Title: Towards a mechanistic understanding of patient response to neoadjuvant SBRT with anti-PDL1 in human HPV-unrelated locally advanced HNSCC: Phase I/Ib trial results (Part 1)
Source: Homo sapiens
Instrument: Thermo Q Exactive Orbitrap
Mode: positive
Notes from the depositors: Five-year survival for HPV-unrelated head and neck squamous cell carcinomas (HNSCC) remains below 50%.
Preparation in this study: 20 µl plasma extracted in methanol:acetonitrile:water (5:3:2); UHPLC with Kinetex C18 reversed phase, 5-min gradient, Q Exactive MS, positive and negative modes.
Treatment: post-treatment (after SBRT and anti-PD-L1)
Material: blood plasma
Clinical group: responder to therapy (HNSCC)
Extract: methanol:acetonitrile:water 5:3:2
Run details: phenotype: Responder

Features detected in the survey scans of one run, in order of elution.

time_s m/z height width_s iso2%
51 105.111 8.7e4 4 -
51 162.058 8.2e4 11 -
51 160.060 8.2e4 5 -
51 352.112 7.5e4 4 -
51 169.122 6.8e4 63 -
51 482.154 6.0e4 4 -
51 161.044 5.6e4 4 -
51 520.984 5.3e4 4 -
51 185.154 4.5e4 52 -
51 633.006 4.5e4 2 -
51 243.985 4.4e4 3 -
51 268.946 4.2e4 4 -
51 227.022 4.1e4 7 -
51 186.112 3.6e4 5 -
51 121.065 3.3e4 6 -
52 124.039 3.5e5 76 -
52 423.007 3.3e5 9 -
52 123.044 2.2e5 7 -
52 177.087 1.9e5 12 -
52 232.521 1.8e5 5 -
52 229.155 1.3e5 6 -
52 702.212 1.2e5 10 -
52 103.039 1.1e5 6 -
52 119.049 9.8e4 5 -
52 125.082 7.9e4 21 -
52 610.183 7.5e4 10 -
52 134.045 5.5e4 10 -
52 168.123 5.3e4 12 -
52 539.146 5.0e4 8 -
52 183.102 4.8e4 38 -
52 184.097 4.5e4 21 -
52 594.157 3.6e4 5 -
52 406.138 3.2e4 3 -
52 128.071 3.8e5 65 -
52 440.980 2.5e5 5 -
52 283.263 1.2e5 68 -
52 255.232 1.2e5 66 -
52 225.043 8.2e4 7 -
52 305.967 7.7e4 10 -
52 469.999 6.8e4 3 -
52 186.131 4.9e4 53 -
52 151.112 4.9e4 40 -
52 173.117 4.9e4 62 -
52 174.112 3.9e4 35 -
52 209.154 3.6e4 50 -
52 130.077 3.5e4 2 -
52 167.081 3.4e4 3 -
52 629.194 2.4e5 14 -
52 410.022 2.1e5 5 -
52 480.156 1.7e5 11 -
52 428.977 6.6e4 6 -
52 538.035 6.0e4 5 -
52 124.059 4.8e4 3 -
52 143.081 4.5e4 4 -
52 460.961 3.9e4 8 -
52 237.221 3.8e4 7 -
52 225.184 3.1e4 7 -
53 189.087 5.6e4 14 -
53 136.507 5.3e4 7 -
53 110.072 3.6e4 32 -
53 119.082 3.5e4 42 -
53 151.096 3.3e5 67 -
53 85.077 2.3e5 38 -
53 75.056 2.2e5 64 -
53 189.005 9.2e4 7 -
53 298.081 8.7e4 13 -
53 87.092 8.4e4 12 -
53 281.051 8.2e4 8 -
53 98.072 6.3e4 51 -
53 299.258 5.5e4 12 -
53 115.051 5.4e4 63 -
53 137.060 5.3e4 55 -
53 197.153 5.0e4 54 -
53 199.046 4.3e4 7 -
53 180.102 4.2e4 2 -
53 179.091 4.1e4 3 -
53 146.060 3.1e4 2 -
53 204.019 1.2e5 6 -
53 137.079 6.2e4 7 -
53 195.138 5.5e4 39 -
53 447.117 5.4e4 18 -
53 112.062 4.2e4 26 -
54 154.518 8.6e4 6 -
54 138.066 4.1e4 7 -
54 192.050 3.2e4 2 -
55 262.998 1.8e5 8 -
55 166.026 1.8e5 7 -
55 73.066 4.0e4 48 -
55 236.095 3.1e4 2 -
55 200.092 3.1e4 22 -
55 272.007 1.4e5 7 -
55 145.513 8.5e4 8 -
55 194.081 3.5e4 29 -
55 199.169 5.7e4 62 -
55 256.030 5.5e4 8 -
55 165.076 3.4e4 10 -
55 182.092 2.6e4 2 -
56 271.226 8.0e4 63 -
56 261.009 5.9e4 9 -
56 178.086 4.8e4 52 -
